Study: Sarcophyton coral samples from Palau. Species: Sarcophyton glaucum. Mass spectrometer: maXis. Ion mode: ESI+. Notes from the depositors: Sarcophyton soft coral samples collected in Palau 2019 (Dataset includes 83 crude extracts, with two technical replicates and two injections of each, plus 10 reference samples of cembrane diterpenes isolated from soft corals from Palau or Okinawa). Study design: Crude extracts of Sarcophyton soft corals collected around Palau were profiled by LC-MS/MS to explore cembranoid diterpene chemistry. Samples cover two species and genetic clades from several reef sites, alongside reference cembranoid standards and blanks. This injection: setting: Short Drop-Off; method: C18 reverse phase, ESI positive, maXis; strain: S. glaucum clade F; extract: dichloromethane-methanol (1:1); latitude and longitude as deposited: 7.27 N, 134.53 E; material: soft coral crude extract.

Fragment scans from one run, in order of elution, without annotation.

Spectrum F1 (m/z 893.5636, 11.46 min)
>30%: 539.2412,540.2442,893.5602
10-30%: 615.2582,616.2611
<10%: 538.2362,541.2465,570.2629,583.2269,584.2345,614.2466,617.2668,835.5180

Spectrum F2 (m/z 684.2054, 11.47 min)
>30%: 355.0615,359.0200,360.0209,429.0832,680.5526,681.5551,682.5917
10-30%: 225.0246,239.0794,293.1269,299.0505,317.1602,341.0090,431.0761

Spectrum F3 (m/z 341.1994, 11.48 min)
>30%: 341.1992
10-30%: 339.1790
<10%: 121.0772,173.0697,181.0602,183.0429,197.0562,209.0589,255.1044,297.3318,298.2672

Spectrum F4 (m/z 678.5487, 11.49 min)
>30%: 422.3013,678.5488
10-30%: 358.2992,614.5493,615.5521
<10%: 136.0484,150.0641,220.1499,331.2559,359.3045,360.3168,423.3049,424.3007,616.5550

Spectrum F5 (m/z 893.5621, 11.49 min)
>30%: 539.2399,540.2429,893.5627
10-30%: 615.2590,616.2610
<10%: 538.2292,541.2453,542.2444,583.2324,584.2344,614.2474,617.2672,835.5222

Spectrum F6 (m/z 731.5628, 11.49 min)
>30%: 349.1901,731.5614
10-30%: 350.1924
<10%: 147.0911,159.0946,161.1082,187.1285,351.1929,381.3468,382.3463,383.3587,687.4376,728.5890,729.6024

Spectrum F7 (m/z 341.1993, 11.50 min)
>30%: 341.1991
10-30%: 209.0619,339.1799
<10%: 105.0419,137.0309,144.0673,183.0421,253.1267,273.0994,285.0972,296.3184,297.3181,323.1736

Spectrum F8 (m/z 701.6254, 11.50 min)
>30%: 336.3166,400.3178
10-30%: 108.0182,337.3206,401.3222
<10%: 293.1255,338.3223,382.3092,383.3121,402.3130,444.2968,699.5402,699.5833,699.6221

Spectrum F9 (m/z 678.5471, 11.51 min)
>30%: 422.3000,614.5475,678.5466
10-30%: 358.2983,615.5499
<10%: 136.0464,150.0634,220.1488,359.3025,360.3125,423.3029,424.3004,616.5538,663.5242

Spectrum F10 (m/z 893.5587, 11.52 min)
>30%: 539.2389,540.2423
10-30%: 615.2564,893.5580
<10%: 538.2359,541.2438,542.2330,583.2271,584.2301,614.2480,616.2614,617.2673,835.5160

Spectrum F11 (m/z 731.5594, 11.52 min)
>30%: 349.1883,731.5602
10-30%: 350.1920,381.3427,729.5977
<10%: 135.0900,147.0897,149.1064,161.1099,163.1239,215.1637,383.3622,428.3647,687.4523

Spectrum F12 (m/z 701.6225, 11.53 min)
>30%: 336.3153,400.3175
10-30%: 108.0171,337.3191,401.3215
<10%: 84.9961,135.0883,237.0896,293.1203,318.3083,382.3062,402.3241,699.5359,699.5825

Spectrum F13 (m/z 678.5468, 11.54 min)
>30%: 422.2998,614.5471,678.5463
10-30%: 358.2992,423.3033,615.5507
<10%: 136.0462,150.0638,220.1483,359.3025,360.3137,424.2998,616.5540,663.5276

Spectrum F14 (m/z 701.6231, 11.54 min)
>30%: 336.3164,400.3158
10-30%: 108.0169,337.3184,401.3210
<10%: 293.1194,338.3193,382.3116,383.3616,402.3152,682.5422,698.5929,699.5281,699.6183

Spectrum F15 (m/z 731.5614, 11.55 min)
>30%: 349.1886,731.5594
10-30%: 161.1097,175.1257,350.1897,381.3424,383.3588,728.5972,729.6071
<10%: 109.0708,135.0895,297.2456,384.3633,428.3675

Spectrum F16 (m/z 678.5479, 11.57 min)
>30%: 422.3001,614.5480,678.5477
10-30%: 358.2990,423.3044,615.5512
<10%: 136.0472,150.0638,178.0998,220.1495,359.3030,360.3152,424.2986,616.5510

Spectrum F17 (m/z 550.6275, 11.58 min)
>30%: 550.6262
<10%: 123.0151,195.0434,235.1157,237.0865,249.0932,251.1096,291.2725,293.1239,296.3214,298.3308,355.0587,547.5178,548.6113

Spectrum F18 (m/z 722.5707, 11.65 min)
>30%: 722.5677
10-30%: 438.2921,658.5784,685.4340,719.5563
<10%: 104.0762,307.1382,349.1931,374.2950,375.3052,439.3031,659.5754,686.4427,720.5540

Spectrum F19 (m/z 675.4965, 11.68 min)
>30%: 293.1232,675.4973
10-30%: 294.1260,422.3001
<10%: 295.1311,358.3000,419.2831,423.3052,614.5474,615.4507,615.5499,672.5654,673.4966,673.5955

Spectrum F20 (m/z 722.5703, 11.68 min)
>30%: 722.5684
10-30%: 438.2965,658.5721,685.4407
<10%: 104.0758,132.0752,293.1210,374.2957,439.3005,590.5457,659.5823,686.4401,719.5568,720.5701

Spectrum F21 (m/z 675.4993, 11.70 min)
>30%: 293.1242,675.4982
10-30%: 294.1275
<10%: 358.3011,422.3011,423.3102,614.5460,672.4949,673.5263

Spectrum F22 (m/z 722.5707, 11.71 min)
>30%: 722.5686
10-30%: 438.2996,658.5712,685.4369
<10%: 104.0757,132.0752,181.0676,349.1894,374.2932,439.2971,659.5801,686.4473,719.5719,720.5761

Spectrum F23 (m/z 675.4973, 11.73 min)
>30%: 293.1241,675.4967
10-30%: 294.1288,422.2982
<10%: 123.0118,179.0465,210.1640,226.1586,295.1281,329.1471,358.3004,614.5527,673.4194,673.5450

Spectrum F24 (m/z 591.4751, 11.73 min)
>30%: 307.1918,591.4767
10-30%: 588.5541
<10%: 95.0182,121.0711,149.0704,161.0730,308.1912,335.2433,349.2658,351.1734,589.2891,589.3934,589.5642

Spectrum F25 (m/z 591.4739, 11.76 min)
>30%: 307.1919,591.4752
<10%: 95.0172,107.0540,133.0742,149.0712,175.1248,307.2466,308.1934,335.2439,588.5517,589.3859,589.4472,589.5507

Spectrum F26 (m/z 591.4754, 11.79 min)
>30%: 307.1919,591.4752
<10%: 95.0167,107.0553,145.0763,149.0714,159.0921,161.0725,285.2077,307.2504,308.1935,325.2015,335.2463,588.5491

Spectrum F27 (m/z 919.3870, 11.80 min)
>30%: 919.3859
<10%: 551.2649,552.2651,621.2663,622.2861,633.1420,634.1528,638.2689,639.2835,640.2894,643.2241,900.5779,917.5912,917.6893

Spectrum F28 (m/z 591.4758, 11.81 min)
>30%: 591.4756
10-30%: 307.1916
<10%: 93.0370,95.0166,107.0557,119.0561,121.0731,149.0704,159.0921,161.0724,308.1940,335.2469,588.5527,589.4299

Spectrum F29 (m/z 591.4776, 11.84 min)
>30%: 591.4743
10-30%: 307.1927
<10%: 93.0378,95.0152,135.0883,147.0917,149.0719,181.0612,308.1982,335.2452,588.5499,589.3911,589.5101,589.5539

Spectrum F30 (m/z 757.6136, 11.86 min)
>30%: 375.2436,757.6142
10-30%: 376.2446,754.6221,755.6006
<10%: 109.0701,123.0155,161.1088,181.0625,203.1609,377.2183,387.2454,389.2539,755.4583

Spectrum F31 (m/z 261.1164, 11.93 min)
>30%: 261.1152
<10%: 91.0219,161.0723,259.0962

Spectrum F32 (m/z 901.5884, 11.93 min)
>30%: 591.2609,592.2615,623.2869,901.5854
10-30%: 563.2663,593.2642,622.2805,624.2898,869.5571
<10%: 531.2394,559.2327,560.2291,625.2936,870.5673

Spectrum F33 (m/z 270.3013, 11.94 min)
>30%: 186.2001,270.3017
10-30%: 226.2349
<10%: 85.0639,97.0684,102.0971,172.0633,184.1859,187.2026,204.0393,213.1482,227.2377,254.2259,268.2440

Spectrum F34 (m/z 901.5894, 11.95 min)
>30%: 591.2591,592.2629,623.2866,901.5861
10-30%: 559.2338,563.2637,622.2827,624.2904,869.5623,870.5674
<10%: 531.2402,564.2701,593.2634,625.2863

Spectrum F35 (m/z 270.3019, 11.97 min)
>30%: 186.2009,270.3015
10-30%: 226.2350
<10%: 97.0696,100.0432,102.0950,111.0881,184.1848,187.2034,213.0952,227.2377

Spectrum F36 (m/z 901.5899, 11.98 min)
>30%: 591.2593,592.2628,623.2863,901.5906
10-30%: 531.2352,563.2639,622.2783,624.2908,869.5597,870.5626
<10%: 559.2327,560.2372,564.2674,593.2610

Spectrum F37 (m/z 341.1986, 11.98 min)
>30%: 341.1984
10-30%: 204.0407,339.1808
<10%: 97.0322,119.0539,123.0860,163.0469,179.0488,183.0404,198.0231,203.0424,211.0746

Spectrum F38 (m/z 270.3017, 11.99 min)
>30%: 270.3011
10-30%: 186.2005,226.2351
<10%: 102.0973,184.1855,187.2021,226.2727,227.2394,230.1242,268.2566

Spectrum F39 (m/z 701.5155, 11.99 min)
>30%: 293.1232,701.5118
10-30%: 294.1257
<10%: 161.1088,181.0633,295.1289,307.1375,317.1610,321.1543,336.3150,383.3613,446.3149,699.5275,699.6221

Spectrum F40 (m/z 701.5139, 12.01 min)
>30%: 293.1239,701.5141
10-30%: 294.1265
<10%: 84.9927,295.1319,317.1642,321.1582,336.3191,446.3188,699.3674,699.5358

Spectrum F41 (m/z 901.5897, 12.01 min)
>30%: 591.2603,592.2632,623.2873,901.5873
10-30%: 563.2637,622.2811,624.2935,869.5646,870.5702
<10%: 531.2377,559.2291,564.2661,593.2660,871.5635

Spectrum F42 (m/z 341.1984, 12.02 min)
>30%: 341.2010
10-30%: 339.1817
<10%: 129.0440,132.9614,139.0434,183.0390,204.0388,209.0594,255.1057,279.1089,323.1813,339.1479

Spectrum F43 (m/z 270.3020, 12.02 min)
>30%: 186.2009,270.3009
10-30%: 226.2347
<10%: 83.0492,97.0697,102.0941,187.2005,227.2358,230.1230,268.2510

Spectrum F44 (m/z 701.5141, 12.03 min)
>30%: 293.1234,701.5135
10-30%: 294.1277
<10%: 295.1297,699.5374

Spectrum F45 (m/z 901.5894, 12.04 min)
>30%: 591.2603,592.2626,623.2841,901.5874
10-30%: 559.2314,563.2620,622.2806,624.2910,869.5615
<10%: 531.2402,564.2701,593.2626,870.5692,899.7237

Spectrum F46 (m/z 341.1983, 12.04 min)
>30%: 339.1828,341.1963
<10%: 121.0357,149.0761,154.0989,162.1120,181.0617,183.0506,202.1968,209.0564,223.0796,297.3202,339.1293

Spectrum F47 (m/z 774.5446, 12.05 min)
>30%: 163.9857,633.5220,634.5267,731.5015,732.5078,772.5785,774.5446
10-30%: 104.0756,120.9380,132.0743,184.0525,307.2857,463.2182,771.6312

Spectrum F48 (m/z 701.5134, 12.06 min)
>30%: 293.1236,701.5136
10-30%: 294.1266
<10%: 295.1298,317.1617

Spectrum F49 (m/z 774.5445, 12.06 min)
>30%: 163.9847,633.5212,731.5016,732.5034,772.5754,774.5431
10-30%: 104.0760,120.9375,184.0522,307.2865,463.2154,634.5261,771.6241
<10%: 464.2263

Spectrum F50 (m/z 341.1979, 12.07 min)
>30%: 341.1986
10-30%: 200.1825,204.0424,339.1823
<10%: 109.0688,173.0417,177.0716,179.0512,195.0809,209.0561,297.1549,298.2650,311.1032

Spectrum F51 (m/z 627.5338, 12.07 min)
>30%: 627.5317
<10%: 84.9943,99.0114,181.0623,221.0964,251.1117,306.2993,309.1172,311.2080,356.3425,606.6204,625.2943,625.3523,625.6368

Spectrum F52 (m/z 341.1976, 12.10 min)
>30%: 341.1977
10-30%: 339.1834
<10%: 119.0552,183.0396,204.0443,209.0587,227.0123,253.1249,296.3209,298.2655,323.1973,339.1326

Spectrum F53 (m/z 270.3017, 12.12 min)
>30%: 270.3019
10-30%: 186.2021,226.2352
<10%: 83.0499,97.0297,97.0680,103.0985,114.0627,184.1841,187.2018,204.0381,227.2424,230.1197,268.2464

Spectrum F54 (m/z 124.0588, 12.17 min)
>30%: 83.0270,124.0587
10-30%: 107.0299,122.0694
<10%: 65.9984,84.0104,106.0298,108.0308,109.0453,121.0566

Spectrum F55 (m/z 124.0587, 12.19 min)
>30%: 83.0264,124.0590
10-30%: 107.0295,122.0679
<10%: 62.8914,65.9972,79.0190,84.0283,91.0213,106.0336,108.0457,110.0531,120.0539,121.0621

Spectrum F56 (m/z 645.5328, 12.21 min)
>30%: 262.2389,264.2540,280.2502,500.4794,502.4944,503.4983,518.4908,520.5062,521.5105
10-30%: 265.2578,501.4847,519.4944
<10%: 263.2413,281.2542

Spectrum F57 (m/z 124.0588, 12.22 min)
>30%: 124.0589
10-30%: 83.0257,107.0297
<10%: 80.0129,108.0379,116.9416,122.0644

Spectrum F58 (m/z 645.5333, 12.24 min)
>30%: 262.2388,264.2542,280.2505,500.4797,502.4946,503.4973,518.4897,520.5053,521.5090
10-30%: 265.2574,501.4846,519.4932
<10%: 281.2552,522.5146

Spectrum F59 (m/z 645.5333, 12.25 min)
>30%: 262.2386,264.2543,280.2507,500.4803,502.4931,503.4999,518.4909,520.5061,521.5114
10-30%: 265.2566,281.2520,501.4835,519.4942
<10%: 263.2402

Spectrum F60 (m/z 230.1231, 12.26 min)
>30%: 107.0298,124.0592,148.0612,230.1232
10-30%: 116.9222,118.9378,128.9355,145.9299,149.0573
<10%: 100.9234,119.9464,150.9323,172.0654,189.0920

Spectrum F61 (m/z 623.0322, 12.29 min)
>30%: 477.9870,540.0049,623.0328
10-30%: 393.9634,413.9700,455.9835,475.9911,558.0155
<10%: 269.9223,289.9323,331.9450,351.9509,415.9667,541.0070

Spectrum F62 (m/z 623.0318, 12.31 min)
>30%: 540.0044,623.0306
10-30%: 393.9631,413.9707,415.9666,455.9818,475.9902,477.9854,558.0160
<10%: 289.9287,331.9432,351.9508,541.0048

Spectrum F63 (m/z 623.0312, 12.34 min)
>30%: 540.0033,623.0318
10-30%: 393.9619,455.9829,475.9911,477.9861,558.0167
<10%: 331.9425,351.9503,353.9462,413.9715,415.9681,457.9779,541.0070

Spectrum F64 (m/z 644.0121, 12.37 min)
>30%: 262.2380,264.2552,280.2487,325.2029,327.2177,339.1835,341.1997,500.4774,502.4963,518.4894,520.5067,644.0093
10-30%: 326.2100,340.1885

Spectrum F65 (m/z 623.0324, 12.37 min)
>30%: 477.9847,540.0038,623.0325
10-30%: 393.9637,415.9662,455.9835,475.9904,558.0159
<10%: 289.9305,331.9434,351.9510,413.9703,457.9781,541.0071

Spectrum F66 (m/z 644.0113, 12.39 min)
>30%: 325.2025,327.2193,339.1835,341.1985,644.0122
10-30%: 262.2398,264.2532,280.2501,326.2055,340.1867,342.2027,500.4840,502.4913,518.4956

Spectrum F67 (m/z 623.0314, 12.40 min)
>30%: 477.9853,540.0052,623.0327
10-30%: 331.9442,393.9635,413.9717,415.9666,455.9818,475.9897,558.0156
<10%: 351.9531,457.9796,541.0048

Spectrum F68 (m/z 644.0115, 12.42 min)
>30%: 325.2032,339.1843,341.1980,644.0109
10-30%: 326.2071,327.2209,340.1850,342.2032,500.4795,518.4913
<10%: 248.8857,328.2237,502.5005,520.5114

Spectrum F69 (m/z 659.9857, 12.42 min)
>30%: 325.2054,339.1849,341.1993,355.1802,355.2134
10-30%: 248.8839,250.9222,266.8954,340.1895,353.1926,356.2128,357.1913
<10%: 214.8946,327.2213

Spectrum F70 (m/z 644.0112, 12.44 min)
>30%: 325.2028,339.1838,341.1989,644.0085
10-30%: 326.2056,327.2195,328.2249,340.1865,500.4768
<10%: 264.2522,342.2007,502.4999,518.4890,520.5085

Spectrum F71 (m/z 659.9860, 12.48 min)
>30%: 339.1826,341.1987,355.1790,355.2113
10-30%: 325.2021,327.2158,340.1905,342.2042,343.2156,353.1990,356.1790,356.2220,357.1951
<10%: 266.9004

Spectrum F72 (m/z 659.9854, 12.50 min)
>30%: 339.1824,341.1988,355.1762,355.2135
10-30%: 325.2044,327.2190,340.1860,342.2013,353.2039,356.2177,357.1937,359.2079
<10%: 248.8809,299.1929

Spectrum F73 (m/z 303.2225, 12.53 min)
>30%: 93.0385,95.0540,105.0401,107.0559,119.0582,121.0735,133.0758,135.0910,145.0776,147.0927,159.0947,161.1098,163.0896,173.1121
